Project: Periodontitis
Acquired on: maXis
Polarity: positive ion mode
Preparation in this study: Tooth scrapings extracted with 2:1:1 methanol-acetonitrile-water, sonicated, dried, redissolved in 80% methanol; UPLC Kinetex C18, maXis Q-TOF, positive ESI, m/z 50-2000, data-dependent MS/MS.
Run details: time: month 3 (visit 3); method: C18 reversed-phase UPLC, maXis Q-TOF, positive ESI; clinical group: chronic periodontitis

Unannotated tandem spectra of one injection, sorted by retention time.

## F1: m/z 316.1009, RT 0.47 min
(140.0055 9)
(142.9789 7)
(154.0871 7)
(164.9308 10)
(178.0964 7)
(214.1288 8)
(220.0727 8)
(226.0644 9)
(250.1062 8)
(259.8759 7)
(278.1081 10)
(296.1131 30)
(298.0827 9)
(316.1011 100)

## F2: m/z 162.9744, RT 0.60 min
(45.0438 4)
(101.9507 5)
(103.0546 30)
(109.0354 5)
(119.9355 5)
(120.0815 100)
(123.0106 5)
(130.0678 5)
(133.9802 8)
(136.9493 5)
(140.0408 5)
(142.9861 8)
(149.0463 5)
(156.0734 5)

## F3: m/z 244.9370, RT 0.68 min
(103.0568 11)
(120.0814 100)
(121.0851 15)
(166.0872 66)
(167.0921 15)
(171.2032 9)
(176.8963 11)
(200.9450 11)
(202.9471 12)
(203.9174 9)
(220.9985 8)
(221.9266 12)
(230.9288 20)
(239.9395 8)

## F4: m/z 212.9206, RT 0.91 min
(97.9595 32)
(104.9596 21)
(106.9640 43)
(115.9701 28)
(124.9747 62)
(125.9864 19)
(133.9789 100)
(134.9807 31)
(136.9442 20)
(142.9863 50)
(163.9672 33)
(172.9670 31)
(194.9122 27)
(200.9435 36)

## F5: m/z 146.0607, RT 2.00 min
(88.9548 13)
(97.9582 16)
(104.0071 17)
(106.9647 17)
(115.9677 15)
(116.9310 26)
(118.0678 16)
(120.9402 17)
(124.9736 34)
(133.9813 100)
(134.9415 16)
(138.9491 11)
(142.9860 45)
(143.9832 16)

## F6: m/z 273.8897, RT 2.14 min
(158.9285 24)
(180.9473 17)
(194.9064 15)
(198.9330 20)
(198.9564 27)
(212.9233 17)
(214.9202 21)
(216.9408 38)
(230.9282 21)
(234.9526 100)
(250.9361 16)
(252.9614 24)
(257.9701 35)
(269.9203 25)

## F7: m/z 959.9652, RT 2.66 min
(675.3340 10)
(861.2152 9)
(959.9685 100)

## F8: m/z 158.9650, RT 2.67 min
(88.9542 8)
(98.9591 7)
(106.9641 13)
(106.9922 26)
(115.9708 21)
(116.9775 16)
(117.9382 7)
(124.9754 13)
(125.9782 13)
(133.9813 100)
(134.9404 12)
(136.9634 7)
(142.9867 34)
(143.9844 8)

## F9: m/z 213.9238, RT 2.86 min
(106.9648 30)
(115.9688 28)
(124.9735 45)
(125.9859 17)
(133.9807 100)
(134.9435 16)
(134.9815 16)
(142.9836 32)
(144.0815 21)
(152.9530 14)
(163.9630 18)
(172.9685 14)
(173.9679 16)
(200.9505 31)

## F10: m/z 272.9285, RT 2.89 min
(176.9389 10)
(198.9339 18)
(216.9413 21)
(226.9243 9)
(232.9294 13)
(234.9545 100)
(239.9653 15)
(244.9471 10)
(252.9197 8)
(252.9615 16)
(254.9071 9)
(257.9745 22)
(260.9134 12)
(269.9198 9)

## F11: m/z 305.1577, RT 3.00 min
(212.9236 8)
(224.9239 7)
(227.8857 21)
(237.8808 24)
(245.8940 19)
(246.8961 8)
(252.9201 11)
(263.9048 52)
(264.9091 11)
(265.9058 12)
(271.9090 10)
(279.9226 8)
(281.9123 24)
(305.1565 100)

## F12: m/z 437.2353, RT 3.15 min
(342.8470 18)
(350.8771 18)
(358.7233 10)
(360.8751 12)
(368.8843 15)
(378.8733 14)
(380.8728 10)
(389.8613 11)
(396.8858 13)
(414.3556 9)
(414.8929 19)
(416.8802 11)
(425.8744 10)
(437.2361 100)

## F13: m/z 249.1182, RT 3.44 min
(139.0528 7)
(145.0194 7)
(161.0667 13)
(163.0285 5)
(163.9648 7)
(183.0797 10)
(194.9061 6)
(200.9492 7)
(205.0936 10)
(207.0543 7)
(214.9192 15)
(216.9406 5)
(233.0726 16)
(249.1185 100)

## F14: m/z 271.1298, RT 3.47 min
(145.0205 8)
(160.9179 7)
(214.9168 10)
(230.9366 13)
(231.9356 7)
(232.9343 7)
(233.8938 7)
(241.9332 7)
(246.0709 8)
(250.9391 7)
(252.9471 9)
(260.9142 8)
(261.9074 9)
(271.1334 100)

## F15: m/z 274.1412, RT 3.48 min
(120.0844 6)
(134.9422 10)
(158.9287 7)
(180.9506 14)
(198.9310 28)
(198.9579 10)
(216.9409 25)
(217.9474 8)
(234.9531 100)
(252.9664 11)
(257.9694 20)
(260.9258 8)
(269.9169 9)
(274.1377 24)

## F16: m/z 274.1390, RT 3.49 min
(162.9359 7)
(180.9473 22)
(198.9289 31)
(216.9413 36)
(217.9374 9)
(230.9323 8)
(234.9522 100)
(235.9507 12)
(252.9622 35)
(257.9697 26)
(263.1086 8)
(271.1407 9)
(272.1386 8)
(274.1394 61)

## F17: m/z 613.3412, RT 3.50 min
(164.8417 6)
(215.1431 5)
(292.9017 5)
(473.4525 5)
(475.4234 6)
(504.8167 6)
(517.8137 5)
(535.1672 8)
(535.7796 5)
(544.0067 6)
(561.8126 5)
(562.6854 6)
(594.7790 7)
(613.3415 100)

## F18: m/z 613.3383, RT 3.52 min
(279.1105 4)
(285.0974 5)
(374.7837 5)
(422.2800 4)
(432.8686 5)
(433.8788 4)
(445.8109 5)
(471.9781 6)
(531.1517 5)
(545.4409 5)
(560.3009 5)
(564.1109 4)
(577.7109 4)
(613.3401 100)

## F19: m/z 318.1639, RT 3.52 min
(185.1345 11)
(230.9290 11)
(232.9329 8)
(247.8963 7)
(249.9024 9)
(267.9209 7)
(269.9161 10)
(270.8841 9)
(271.9194 8)
(272.9211 8)
(276.9135 7)
(279.2614 8)
(286.9203 11)
(318.1668 100)

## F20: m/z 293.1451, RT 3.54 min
(139.0448 11)
(174.0723 10)
(183.0773 20)
(207.0531 13)
(230.9324 9)
(233.0712 9)
(233.9028 7)
(249.1215 11)
(251.0778 14)
(258.9056 10)
(260.9103 12)
(271.1298 15)
(277.0947 15)
(293.1452 100)

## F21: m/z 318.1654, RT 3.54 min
(118.9509 8)
(134.9420 9)
(207.0959 8)
(209.8956 7)
(215.9282 7)
(242.9095 7)
(271.9399 9)
(275.8896 7)
(281.2187 8)
(290.8930 14)
(294.9169 10)
(298.8963 8)
(303.8920 7)
(318.1658 100)

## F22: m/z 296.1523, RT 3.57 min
(158.9253 10)
(214.9176 12)
(231.8909 5)
(232.9270 15)
(240.9013 6)
(250.9352 15)
(257.2435 5)
(273.9138 5)
(277.9370 6)
(278.9049 6)
(281.0822 5)
(293.1440 6)
(294.1510 6)
(296.1519 100)

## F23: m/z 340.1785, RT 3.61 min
(183.1147 7)
(227.0211 7)
(251.9109 10)
(258.8952 7)
(260.9129 16)
(278.9068 9)
(299.9026 11)
(302.8777 7)
(302.9155 7)
(310.7497 7)
(314.9326 9)
(322.9178 7)
(337.6767 10)
(340.1802 100)

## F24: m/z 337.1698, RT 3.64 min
(227.0180 16)
(258.8983 17)
(260.9180 14)
(271.1523 13)
(276.9097 71)
(290.9005 24)
(292.8959 14)
(294.9184 81)
(297.9120 16)
(299.9202 24)
(312.9300 48)
(317.9331 31)
(335.1370 16)
(337.1703 100)

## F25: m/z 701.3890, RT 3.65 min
(369.3709 7)
(464.8931 7)
(566.8033 5)
(643.3640 7)
(666.7509 7)
(701.3890 100)

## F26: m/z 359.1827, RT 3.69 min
(227.1697 53)
(271.9240 51)
(297.8986 48)
(299.9069 62)
(303.0988 49)
(308.9095 48)
(312.8754 49)
(315.8917 38)
(320.8868 62)
(329.8779 82)
(334.2229 36)
(338.8832 67)
(342.8692 41)
(359.1852 100)

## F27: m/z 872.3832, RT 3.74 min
(159.0915 8)
(307.8253 7)
(475.1667 7)
(623.6823 8)
(668.3429 7)
(724.6837 7)
(843.1180 9)
(843.8780 8)
(844.1785 6)
(859.6114 10)
(868.1501 6)
(868.3676 8)
(869.8386 6)
(872.3859 100)

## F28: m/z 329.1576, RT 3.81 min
(193.9468 5)
(227.8866 6)
(228.2832 3)
(232.9318 5)
(263.9052 14)
(264.9080 3)
(265.9023 4)
(268.9039 4)
(269.9199 3)
(284.2351 3)
(286.9244 6)
(291.8968 4)
(299.9055 5)
(329.1586 100)

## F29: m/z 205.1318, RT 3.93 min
(138.9641 11)
(145.9514 10)
(154.9570 15)
(156.9758 13)
(164.9751 18)
(166.9655 17)
(173.9334 13)
(174.9852 16)
(178.1208 51)
(182.9310 11)
(184.9687 13)
(192.9559 18)
(200.9476 12)
(205.1331 100)

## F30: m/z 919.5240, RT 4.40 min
(610.3356 100)
(908.2656 98)
